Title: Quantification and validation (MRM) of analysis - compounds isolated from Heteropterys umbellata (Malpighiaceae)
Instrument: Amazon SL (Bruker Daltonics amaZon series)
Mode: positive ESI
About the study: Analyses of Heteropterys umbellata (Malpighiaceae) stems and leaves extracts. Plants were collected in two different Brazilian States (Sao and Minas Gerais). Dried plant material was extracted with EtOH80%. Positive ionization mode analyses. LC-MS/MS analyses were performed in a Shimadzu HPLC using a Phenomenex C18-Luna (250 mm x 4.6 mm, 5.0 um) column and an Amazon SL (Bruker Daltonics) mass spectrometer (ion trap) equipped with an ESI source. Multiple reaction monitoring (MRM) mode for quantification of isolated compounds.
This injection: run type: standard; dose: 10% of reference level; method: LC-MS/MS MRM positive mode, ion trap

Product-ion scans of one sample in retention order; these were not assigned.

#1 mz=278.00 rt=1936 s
278.21 100
276.02 30
275.62 10

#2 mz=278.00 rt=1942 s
278.03 100
276.05 81
278.24 76
275.62 22

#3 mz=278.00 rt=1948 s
277.91 100
276.14 67
278.17 38

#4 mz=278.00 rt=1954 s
277.90 100
276.15 49
278.20 24

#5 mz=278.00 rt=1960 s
278.02 100
276.05 19

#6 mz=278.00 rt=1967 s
278.02 100
276.09 30

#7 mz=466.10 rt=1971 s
464.01 100
466.13 35

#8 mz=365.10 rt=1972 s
365.09 100
365.29 39
363.11 16

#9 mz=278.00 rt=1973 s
277.98 100
278.21 47
276.05 47

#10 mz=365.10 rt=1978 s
365.19 100
363.26 21

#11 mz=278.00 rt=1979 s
277.97 100
278.24 50
275.99 37

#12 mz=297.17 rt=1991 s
277.95 100
279.08 22
297.04 20
249.98 17
278.36 12
250.92 8
279.98 7
279.40 6
239.18 5
261.16 5

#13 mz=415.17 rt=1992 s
255.03 100
197.08 77
267.02 68
208.95 66
396.05 51
283.05 47
397.15 40
183.03 36
378.43 33
224.00 22

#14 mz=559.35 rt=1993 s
338.94 100
297.15 90
341.09 86
541.28 84
282.07 73
500.17 71
294.99 70
405.20 69
527.12 68
367.16 63

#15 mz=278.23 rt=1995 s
260.07 100
218.95 80
249.93 67
234.32 63
121.20 58
214.82 50
175.20 32
251.07 26
118.29 26
260.52 8

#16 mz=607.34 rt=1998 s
419.22 100
210.98 72
311.09 60
293.16 58
533.21 58
345.07 57
285.06 56
417.15 55
573.27 54
477.29 54

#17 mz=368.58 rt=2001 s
368.42 100
368.79 19
349.18 5
208.97 4
293.07 3
178.98 2
350.08 2
349.45 1
264.88 1
308.07 1

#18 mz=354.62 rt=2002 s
331.23 100
353.11 24
354.34 22
335.19 13
313.21 11
331.65 11
295.21 7
332.66 5
332.20 5
307.18 3

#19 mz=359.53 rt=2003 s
359.29 100
359.66 18
331.28 10
341.18 3
271.03 2
311.29 2
329.24 2
331.80 2
299.07 1
314.99 1

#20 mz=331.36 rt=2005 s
331.25 100
331.68 11
295.45 5
313.30 4

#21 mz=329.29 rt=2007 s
311.16 100
329.14 86
310.21 74
255.09 69
182.95 42
137.18 31
176.87 30
250.20 30
196.93 29
293.03 28

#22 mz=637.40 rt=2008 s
357.06 100
343.19 85
341.18 78
603.37 77
618.22 68
270.99 58
489.20 56
444.99 55
403.17 53
614.08 52

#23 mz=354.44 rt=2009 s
331.27 100
354.26 46
265.08 20
331.70 19
295.15 18
269.00 18
293.13 16
335.22 14
313.26 13
332.31 13

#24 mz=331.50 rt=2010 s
313.82 100
331.28 53
314.28 7
